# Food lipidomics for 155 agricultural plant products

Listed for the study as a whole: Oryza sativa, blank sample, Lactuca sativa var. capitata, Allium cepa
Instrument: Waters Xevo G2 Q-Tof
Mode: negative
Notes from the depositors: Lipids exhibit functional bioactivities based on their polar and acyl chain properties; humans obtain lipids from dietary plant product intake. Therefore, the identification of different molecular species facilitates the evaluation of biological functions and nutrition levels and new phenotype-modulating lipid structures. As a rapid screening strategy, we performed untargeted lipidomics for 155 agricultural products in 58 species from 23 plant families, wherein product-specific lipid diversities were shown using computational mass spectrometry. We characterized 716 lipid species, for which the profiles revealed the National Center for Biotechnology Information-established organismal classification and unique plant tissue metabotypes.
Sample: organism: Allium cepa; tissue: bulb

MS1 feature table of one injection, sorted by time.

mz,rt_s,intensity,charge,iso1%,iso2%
858.6234,367,4.1e2,-,-,-
719.4548,367,4.0e2,-,-,-
666.6362,367,1.9e2,-,-,-
695.4655,367,5.4e2,-,-,-
764.5979,367,3.8e2,-,-,-
697.4788,367,3.7e2,-,-,-
992.7590,367,3.7e2,-,-,-
1439.8934,367,2.4e2,-,-,-
714.6458,368,3.5e2,-,-,-
299.8696,368,3.2e2,-,-,-
857.6243,368,2.3e2,-,-,-
160.8456,368,2.2e2,-,-,-
888.6691,368,2.0e2,-,-,-
938.5323,368,1.9e2,-,-,-
144.8805,368,5.2e2,-,-,-
851.6382,368,4.9e2,-,-,-
692.4302,368,3.1e2,-,-,-
672.4757,368,3.0e2,-,-,-
815.6246,368,2.7e2,-,-,-
101.9360,368,3.2e2,-,-,-
993.7781,369,4.2e2,-,-,-
1003.7505,369,3.1e2,-,-,-
219.8483,369,5.9e2,-,-,-
888.6366,369,3.6e2,-,-,-
845.6050,369,3.1e2,-,-,-
898.6669,369,2.0e2,-,-,-
255.8224,369,1.8e2,-,-,-
694.4548,369,5.8e2,-,-,-
955.7575,369,5.7e2,-,-,-
1031.7692,369,3.9e2,-,-,-
261.8895,369,3.2e2,-,-,-
560.4730,369,3.1e2,-,-,-
789.4057,369,2.2e2,-,-,-
124.0490,369,2.2e2,-,-,-
874.6803,369,2.1e2,-,-,-
754.6585,369,2.1e2,-,-,-
842.5798,369,6.5e2,-,-,-
1030.7820,369,3.9e2,-,-,-
541.4641,369,3.8e2,-,-,-
144.8773,369,2.7e2,-,-,-
136.0521,369,2.2e2,-,-,-
322.7138,370,3.1e2,-,-,-
288.7527,370,2.8e2,-,-,-
852.6342,370,5.3e2,-,-,-
724.6468,370,2.8e2,-,-,-
485.2751,370,2.4e2,-,-,-
182.8369,370,2.0e2,-,-,-
226.9003,370,2.6e2,-,-,-
142.8830,371,3.5e2,-,-,-
101.9324,371,3.2e2,-,-,-
603.5728,371,2.4e2,-,-,-
616.5150,371,3.7e2,-,-,-
1223.8420,371,2.8e2,-,-,-
134.0337,372,4.4e2,-,-,-
137.0101,372,2.8e2,-,-,-
693.4428,372,6.7e2,-,-,-
144.8830,372,4.3e2,-,-,-
1048.7450,372,4.9e2,-,-,-
672.4705,372,4.0e2,-,-,-
844.5974,373,5.0e2,-,-,-
858.6274,373,2.7e2,-,-,-
697.4810,373,2.5e2,-,-,-
955.7570,373,6.2e2,-,-,-
983.7626,373,6.0e2,-,-,-
695.4552,373,4.9e2,-,-,-
322.7153,373,3.4e2,-,-,-
219.8465,373,3.3e2,-,-,-
694.4707,373,3.2e2,-,-,-
767.4073,373,2.7e2,-,-,-
1439.8842,373,2.6e2,-,-,-
699.4706,373,2.6e2,-,-,-
1101.7345,373,2.1e2,-,-,-
732.4392,373,2.1e2,-,-,-
1078.7231,374,6.3e2,-,-,-
873.6376,374,4.6e2,-,-,-
1038.7234,374,2.1e2,-,-,-
195.8122,374,5.1e2,-,-,-
903.6680,375,3.3e2,-,-,-
1440.8979,375,1.9e2,-,-,-
1249.8479,375,2.0e2,-,-,-
844.6094,376,3.4e2,-,-,-
101.9350,376,2.7e2,-,-,-
1079.7311,376,3.7e2,-,-,-
1048.7391,376,2.2e2,-,-,-
146.8762,376,2.0e2,-,-,-
902.6656,377,3.8e2,-,-,-
840.6575,377,4.4e2,-,-,-
221.8407,378,6.6e2,-,-,-
871.6329,378,3.0e2,-,-,-
694.4565,378,2.9e2,-,-,-
1105.7493,378,5.5e2,-,-,-
130.0414,378,2.5e2,-,-,-
858.6175,379,2.0e2,-,-,-
320.7134,379,5.5e2,-,-,-
733.4754,379,4.9e2,-,-,-
1079.7540,379,2.2e2,-,-,-
585.4907,380,5.2e2,-,-,-
1009.7849,380,4.2e2,-,-,-
199.8065,380,3.7e2,-,-,-
485.2716,380,2.5e2,-,-,-
219.8401,381,2.9e2,-,-,-
1091.7680,381,2.1e2,-,-,-
692.4349,381,2.0e2,-,-,-
1150.6488,381,3.6e2,-,-,-
1107.7246,381,3.2e2,-,-,-
767.4100,381,2.0e2,-,-,-
195.8097,381,5.5e2,-,-,-
144.8800,382,3.5e2,-,-,-
1012.7679,382,4.0e2,-,-,-
1126.7290,382,3.3e2,-,-,-
694.4399,382,2.9e2,-,-,-
1106.7030,382,2.9e2,-,-,-
726.6634,382,5.6e2,-,-,-
134.8971,382,3.6e2,-,-,-
257.8146,382,2.5e2,-,-,-
134.0353,382,2.5e2,-,-,-
106.0405,383,3.7e2,-,-,-
697.4758,383,2.3e2,-,-,-
221.8376,383,4.0e2,-,-,-
767.4240,383,2.7e2,-,-,-
927.6145,383,1.9e2,-,-,-
696.4603,383,2.4e2,-,-,-
130.0403,383,3.8e2,-,-,-
101.9359,383,2.0e2,-,-,-
734.4749,384,1.9e2,-,-,-
738.6636,384,4.0e2,-,-,-
843.5757,384,1.9e2,-,-,-
556.4856,384,5.9e2,-,-,-
830.6704,384,2.1e2,-,-,-
174.9624,384,2.1e2,-,-,-
672.4599,384,3.2e2,-,-,-
187.9413,384,2.6e2,-,-,-
728.6242,384,2.4e2,-,-,-
791.4214,384,1.8e2,-,-,-
871.6133,385,2.7e2,-,-,-
1441.8973,385,3.1e2,-,-,-
255.8209,385,2.8e2,-,-,-
1130.7674,385,2.5e2,-,-,-
219.8451,386,4.0e2,-,-,-
870.6147,386,6.6e2,-,-,-
1007.7707,386,6.5e2,-,-,-
199.8042,386,3.4e2,-,-,-
632.5634,386,2.0e2,-,-,-
769.4188,386,1.9e2,-,-,-
732.4577,386,2.3e2,-,-,-
994.7971,386,2.0e2,-,-,-
695.4685,387,6.3e2,1,33,-
694.4483,387,3.8e2,-,-,-
123.0552,387,3.4e2,-,-,-
134.0369,387,2.8e2,-,-,-
1226.8422,387,2.7e2,-,-,-
257.8176,387,2.1e2,-,-,-
692.4443,387,3.9e2,-,-,-
182.8348,387,1.9e2,-,-,-
871.6313,388,5.1e2,-,-,-
844.5997,388,4.3e2,-,-,-
199.8090,388,3.7e2,-,-,-
789.4885,388,2.3e2,-,-,-
137.0090,388,2.1e2,-,-,-
101.9353,388,2.1e2,-,-,-
980.7720,388,3.3e2,-,-,-
1225.8448,388,3.1e2,-,-,-
854.6442,388,2.5e2,-,-,-
737.4267,388,1.9e2,-,-,-
695.4607,389,4.9e2,-,-,-
130.0408,389,2.5e2,-,-,-
828.6386,389,2.3e2,-,-,-
219.8457,389,6.5e2,-,-,-
692.4374,389,4.0e2,-,-,-
1226.8727,389,3.6e2,-,-,-
127.0549,389,2.4e2,-,-,-
162.8385,389,2.2e2,-,-,-
1443.9201,390,3.6e2,-,-,-
144.8829,390,4.4e2,-,-,-
856.6066,390,3.1e2,-,-,-
1007.7745,390,2.8e2,-,-,-
696.4732,390,1.8e2,-,-,-
873.6391,390,3.7e2,-,-,-
221.8432,390,2.8e2,-,-,-
187.9461,390,2.1e2,-,-,-
102.9343,390,1.8e2,-,-,-
122.0369,390,1.9e2,-,-,-
697.4839,391,3.5e2,-,-,-
255.8232,391,3.5e2,-,-,-
142.8825,391,3.1e2,-,-,-
1058.8227,391,2.6e2,-,-,-
696.4647,391,1.8e2,-,-,-
320.7189,391,3.0e2,-,-,-
124.0498,391,2.7e2,-,-,-
195.8085,392,6.2e2,-,-,-
698.4795,392,2.0e2,-,-,-
765.3736,392,4.6e2,-,-,-
750.3467,392,4.5e2,-,-,-
749.3455,392,2.7e2,-,-,-
200.8618,392,2.0e2,-,-,-
733.4315,393,6.8e2,-,-,-
765.3330,393,4.6e2,-,-,-
748.3437,393,3.3e2,-,-,-
1058.8103,393,2.0e2,1,96,-
144.9236,394,5.2e2,-,-,-
766.3595,394,3.6e2,-,-,-
706.4480,394,2.2e2,-,-,-
142.8868,394,3.8e2,-,-,-
692.4472,394,3.3e2,-,-,-
745.5040,394,3.0e2,-,-,-
716.4426,394,2.3e2,-,-,-
134.8959,394,2.0e2,-,-,-
855.6713,394,2.0e2,-,-,-
657.5152,395,5.2e2,-,-,-
769.3451,395,4.8e2,-,-,-
694.4477,395,3.2e2,-,-,-
775.4357,395,2.4e2,-,-,-
843.5997,395,1.8e2,-,-,-
740.6772,395,4.9e2,-,-,-
734.4400,395,3.8e2,-,-,-
101.9325,395,3.2e2,-,-,-
765.3619,396,4.1e2,-,-,-
546.4950,397,2.6e2,-,-,-
872.6397,397,2.8e2,-,-,-
672.4597,399,5.7e2,-,-,-
1009.8043,399,3.1e2,-,-,-
630.5480,399,2.2e2,-,-,-
195.8080,399,6.1e2,-,-,-
156.9814,399,2.4e2,-,-,-
870.6236,400,3.7e2,1,61,-
159.9796,400,2.5e2,-,-,-
695.4574,400,5.3e2,1,68,-
219.8420,400,6.2e2,-,-,-
255.8169,400,2.8e2,-,-,-
889.3682,400,2.2e2,-,-,-
644.5536,400,2.1e2,-,-,-
790.3954,400,1.8e2,-,-,-
842.5880,400,2.8e2,-,-,-
913.7145,400,2.6e2,-,-,-
1007.7895,400,2.3e2,-,-,-
1443.9332,401,5.7e2,-,-,-
1036.8097,401,3.0e2,-,-,-
199.8026,401,2.8e2,-,-,-
320.7209,401,3.0e2,-,-,-
844.6018,401,2.9e2,-,-,-
110.0353,401,2.8e2,-,-,-
791.4230,401,2.3e2,-,-,-
685.4754,401,1.9e2,-,-,-
980.7682,401,1.8e2,-,-,-
257.8214,402,3.8e2,-,-,-
221.8414,402,2.9e2,-,-,-
692.4353,402,4.2e2,-,-,-
644.5664,402,3.0e2,-,-,-
127.0499,402,2.8e2,-,-,-
123.0594,403,6.1e2,-,-,-
324.7090,403,2.0e2,-,-,-
322.7165,403,3.7e2,-,-,-
769.4393,403,3.2e2,-,-,-
747.4799,403,2.5e2,-,-,-
197.8056,403,6.0e2,-,-,-
159.9769,403,2.5e2,-,-,-
914.7103,404,3.5e2,-,-,-
1227.8603,404,2.4e2,-,-,-
789.4071,404,3.6e2,-,-,-
160.8403,404,1.8e2,-,-,-
221.8359,404,3.0e2,-,-,-
870.6218,404,2.3e2,-,-,-
255.8219,404,3.7e2,-,-,-
694.4611,405,3.9e2,-,-,-
737.4315,405,3.0e2,-,-,-
318.7179,405,2.1e2,-,-,-
1036.8285,405,2.1e2,-,-,-
695.4555,405,4.4e2,-,-,-
732.4384,405,3.2e2,-,-,-
769.4294,405,2.3e2,-,-,-
1444.9230,405,2.0e2,-,-,-
159.9720,406,3.4e2,-,-,-
142.8819,406,2.3e2,-,-,-
770.3946,406,1.9e2,-,-,-
219.8469,406,5.1e2,-,-,-
136.0508,406,3.3e2,-,-,-
872.6309,406,6.0e2,-,-,-
767.4134,406,3.5e2,-,-,-
123.0549,406,2.0e2,-,-,-
197.8075,407,5.9e2,-,-,-
148.0502,407,2.2e2,-,-,-
695.4664,407,6.8e2,1,58,-
603.5296,407,3.8e2,-,-,-
870.6193,407,3.5e2,-,-,-
671.5468,407,1.8e2,-,-,-
686.5646,407,2.6e2,-,-,-
221.8411,407,2.3e2,-,-,-
762.4927,408,6.0e2,-,-,-
199.8069,408,4.6e2,-,-,-
779.3676,408,2.9e2,-,-,-
856.6698,408,6.7e2,-,-,-
685.5572,408,4.3e2,-,-,-
697.4792,409,6.3e2,-,-,-
858.6095,409,2.0e2,-,-,-
844.5904,409,3.2e2,-,-,-
142.8821,409,2.9e2,-,-,-
144.8837,409,2.4e2,-,-,-
182.8380,409,2.3e2,-,-,-
672.4747,410,4.9e2,-,-,-
480.4919,410,3.4e2,-,-,-
664.5142,410,6.9e2,1,46,-
1062.8285,410,2.4e2,-,-,-
768.4290,410,1.8e2,-,-,-
692.4410,410,4.7e2,-,-,-
789.4003,410,5.1e2,-,-,-
219.8450,410,4.4e2,-,-,-
148.0509,410,2.1e2,-,-,-
587.5105,411,6.5e2,-,-,-
695.4536,411,5.7e2,-,-,-
320.7107,411,3.8e2,-,-,-
101.9338,411,2.4e2,-,-,-
1035.8328,411,1.9e2,-,-,-
195.8121,411,5.1e2,-,-,-
856.6946,411,3.8e2,-,-,-
871.6364,411,2.0e2,-,-,-
112.9993,411,1.9e2,-,-,-
693.4549,412,6.0e2,1,43,-
257.8137,412,1.9e2,-,-,-
767.4062,412,2.8e2,-,-,-
320.7189,412,4.4e2,-,-,-
856.5934,412,1.9e2,-,-,-
219.9467,412,1.8e2,-,-,-
697.4870,413,4.9e2,-,-,-
844.5895,413,4.0e2,-,-,-
197.8093,413,6.3e2,-,-,-
789.4120,413,2.1e2,-,-,-
124.0491,413,2.0e2,-,-,-
136.0525,413,1.9e2,-,-,-
732.4326,413,1.8e2,-,-,-
696.4712,414,2.5e2,-,-,-
282.9168,414,2.2e2,-,-,-
201.9533,414,1.9e2,-,-,-
174.9551,414,2.1e2,-,-,-
144.8809,414,4.4e2,-,-,-
261.8937,414,1.8e2,-,-,-
587.5087,414,2.8e2,-,-,-
148.0525,414,1.9e2,-,-,-
109.0388,415,6.0e2,-,-,-
756.4499,415,5.8e2,1,14,-
187.9410,415,2.2e2,-,-,-
221.8391,415,6.0e2,-,-,-
672.4687,415,5.7e2,-,-,-
219.8483,415,4.8e2,-,-,-
791.4133,415,2.2e2,-,-,-
201.8000,415,2.3e2,-,-,-
286.7572,416,2.0e2,-,-,-
672.4748,416,3.6e2,-,-,-
144.8869,416,3.5e2,-,-,-
115.9196,416,2.7e2,-,-,-
694.4590,416,2.2e2,-,-,-
182.8328,417,2.6e2,-,-,-
732.4460,417,2.5e2,-,-,-
106.0386,417,1.9e2,-,-,-
659.5737,417,2.5e2,-,-,-
255.8192,417,2.9e2,-,-,-
695.4577,417,5.2e2,-,-,-
1061.8344,418,3.9e2,-,-,-
221.8406,418,5.3e2,-,-,-
199.8043,418,3.1e2,-,-,-
842.5942,418,2.2e2,-,-,-
137.0056,419,2.6e2,-,-,-
257.8186,419,2.2e2,-,-,-
101.9340,419,4.0e2,-,-,-
324.7125,420,4.0e2,-,-,-
195.8106,420,5.7e2,-,-,-
870.6298,420,5.3e2,-,-,-
124.0500,420,1.9e2,-,-,-
134.0335,420,4.2e2,-,-,-
136.0485,420,3.9e2,-,-,-
322.7082,420,3.8e2,-,-,-
789.4092,420,2.5e2,-,-,-
1036.8279,420,3.4e2,-,-,-
694.4577,420,3.2e2,-,-,-
139.0050,420,2.0e2,-,-,-
791.4074,421,2.2e2,-,-,-
174.9547,421,1.8e2,-,-,-
795.3512,421,3.5e2,-,-,-
219.8479,421,2.8e2,-,-,-
322.7234,421,2.4e2,-,-,-
651.5163,422,5.8e2,-,-,-
713.5041,422,2.6e2,-,-,-
199.8086,422,2.5e2,-,-,-
1037.8356,422,2.4e2,1,61,-
790.4032,422,2.2e2,-,-,-
263.8927,422,2.0e2,-,-,-
700.5739,422,3.9e2,-,-,-
870.6177,422,3.2e2,-,-,-
795.3814,423,3.1e2,1,57,-
261.8926,423,2.0e2,-,-,-
107.0265,423,1.8e2,-,-,-
683.5167,423,2.0e2,-,-,-
652.5166,423,1.9e2,-,-,-
574.5245,424,2.4e2,-,-,-
137.0083,424,1.8e2,-,-,-
182.8353,424,1.8e2,-,-,-
692.4355,425,4.2e2,-,-,-
871.6236,426,4.2e2,1,68,-
123.0561,426,2.6e2,-,-,-
679.5241,426,2.4e2,-,-,-
791.4330,426,1.8e2,-,-,-
